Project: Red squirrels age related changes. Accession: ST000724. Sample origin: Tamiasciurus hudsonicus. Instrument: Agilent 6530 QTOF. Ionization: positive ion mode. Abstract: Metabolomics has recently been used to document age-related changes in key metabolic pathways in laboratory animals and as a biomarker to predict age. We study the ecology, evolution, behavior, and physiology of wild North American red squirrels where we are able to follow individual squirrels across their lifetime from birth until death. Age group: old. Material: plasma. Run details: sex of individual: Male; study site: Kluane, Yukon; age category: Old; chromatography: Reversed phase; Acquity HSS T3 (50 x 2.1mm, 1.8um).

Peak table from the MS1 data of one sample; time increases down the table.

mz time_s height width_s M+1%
710.067 540 8.2e3 5 -
993.501 540 7.6e3 5 17
710.214 540 6.4e3 6 -
993.899 540 5.4e3 5 -
432.260 540 3.4e3 5 33
827.917 540 1.4e4 5 137
709.927 540 7.7e3 5 -
827.752 540 5.9e3 5 -
993.301 540 5.8e3 5 45
709.786 540 5.7e3 5 -
710.353 540 4.4e3 5 -
994.097 540 4.3e3 5 -
710.346 541 4.2e3 5 -
125.096 542 9.2e3 6 -
183.099 543 1.2e4 5 11
143.107 543 1.1e4 5 13
97.102 543 3.1e3 6 -
205.568 544 3.4e3 6 40
285.150 544 2.0e4 5 22
366.192 544 1.7e4 5 26
719.305 544 8.5e3 4 49
241.157 544 8.4e3 5 24
235.087 544 6.9e3 5 29
269.139 544 6.4e3 5 -
349.164 544 4.0e3 5 27
345.169 544 3.7e3 5 -
313.161 545 3.9e3 6 -
346.222 545 3.6e3 5 27
429.113 546 4.1e3 6 25
192.066 550 3.4e3 7 -
294.137 557 3.6e3 6 -
126.978 557 5.2e3 41 -
237.112 557 3.2e3 6 -
158.005 558 3.9e3 297 -
553.263 560 4.2e3 6 37
193.084 564 6.7e3 8 -
321.097 566 3.6e3 5 21
311.083 567 3.8e3 5 17
538.779 568 4.9e3 4 43
126.977 568 4.9e3 26 -
538.529 569 4.0e3 4 72
269.137 569 3.6e3 9 14
239.127 571 5.1e3 6 -
199.132 571 3.1e3 6 -
181.086 572 6.8e3 8 -
225.111 572 3.9e3 6 -
209.115 572 3.4e3 17 -
355.174 573 3.4e3 6 -
393.117 574 4.3e3 7 21
481.263 575 1.5e4 4 22
476.307 575 6.5e3 4 29
459.282 575 4.6e3 4 23
223.136 577 5.0e3 4 -
245.120 577 5.1e3 6 -
237.112 578 6.1e3 7 17
195.102 578 3.5e3 5 -
369.153 580 1.1e4 5 19
795.869 581 4.1e3 5 98
128.143 582 5.1e3 5 14
269.172 582 3.5e3 4 -
199.096 584 4.7e3 7 -
745.348 584 8.3e3 5 86
299.129 584 5.5e3 6 23
515.156 584 4.8e3 5 25
232.096 586 1.2e4 5 18
254.079 587 8.8e3 5 17
213.110 587 4.3e3 4 -
203.065 588 6.3e3 5 -
269.140 589 4.3e3 6 19
227.126 592 7.4e3 5 -
241.106 592 7.5e3 9 -
155.106 592 4.2e3 12 -
195.101 595 6.1e3 8 -
210.110 596 3.6e3 5 -
237.111 601 4.0e3 4 -
184.993 601 3.2e3 79 -
140.143 603 5.7e3 6 -
199.129 605 1.1e4 4 18
831.697 605 3.6e3 5 126
313.195 607 4.6e3 4 25
227.126 608 4.2e3 6 16
213.111 612 5.6e3 5 -
235.094 612 4.4e3 6 -
520.333 613 4.9e3 4 30
503.306 613 4.4e3 4 -
525.288 613 1.2e4 4 29
107.070 615 1.2e4 5 6
89.060 615 7.0e3 4 8
211.096 616 4.2e3 6 -
111.044 616 3.7e3 5 -
175.097 617 1.7e4 5 11
203.110 617 7.4e3 6 16
220.137 617 2.1e4 6 15
143.071 617 1.6e4 5 11
722.686 618 3.4e3 4 104
311.181 619 3.4e3 5 -
401.123 621 6.9e3 5 24
250.148 621 5.3e3 5 -
253.107 621 1.6e4 5 13
213.113 621 3.8e3 5 -
